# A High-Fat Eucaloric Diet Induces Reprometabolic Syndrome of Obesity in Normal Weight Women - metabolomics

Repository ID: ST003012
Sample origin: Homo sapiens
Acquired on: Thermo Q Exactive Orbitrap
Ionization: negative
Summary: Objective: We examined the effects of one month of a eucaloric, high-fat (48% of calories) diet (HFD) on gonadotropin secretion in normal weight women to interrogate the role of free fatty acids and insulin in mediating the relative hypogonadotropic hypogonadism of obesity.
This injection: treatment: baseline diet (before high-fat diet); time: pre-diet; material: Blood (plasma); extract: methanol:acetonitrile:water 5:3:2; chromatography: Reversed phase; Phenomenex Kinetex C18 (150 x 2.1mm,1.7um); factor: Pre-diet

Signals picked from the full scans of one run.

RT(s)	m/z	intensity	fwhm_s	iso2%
179	563.505	2.8e6	2	8
179	377.237	1.4e6	3	-
180	201.089	6.1e5	68	-
180	119.035	4.7e5	3	-
181	83.024	1.5e7	6	-
181	149.046	1.1e6	62	-
181	175.062	9.5e5	69	-
181	205.073	9.3e5	62	-
181	119.035	6.4e5	9	-
182	307.265	1.3e6	2	-
183	116.927	7.1e7	17	-
183	533.407	1.6e6	6	10
183	311.169	1.4e6	22	-
183	519.391	1.3e6	6	-
183	748.529	9.2e5	19	-
183	121.028	8.3e5	6	-
183	864.577	7.6e5	6	-
183	533.352	5.9e5	6	-
183	885.550	4.6e5	4	-
183	597.368	4.2e5	5	-
185	121.028	5.8e5	2	-
185	83.024	1.4e7	4	-
185	106.036	5.5e5	9	-
188	121.028	5.4e5	2	-
189	83.024	1.4e7	4	-
189	121.028	6.5e5	2	-
189	116.923	4.3e5	6	-
191	269.249	2.0e6	3	-
192	121.028	4.7e5	15	-
194	106.040	7.2e7	2	-
195	191.057	4.5e5	62	-
197	119.035	5.0e5	9	-
197	106.040	8.6e7	3	-
197	83.024	1.4e7	3	-
198	583.257	5.1e5	3	-
201	83.024	1.1e7	2	-
202	106.040	9.2e7	7	-
202	240.100	4.3e5	37	-
203	100.998	2.3e6	11	-
203	115.014	9.8e5	10	-
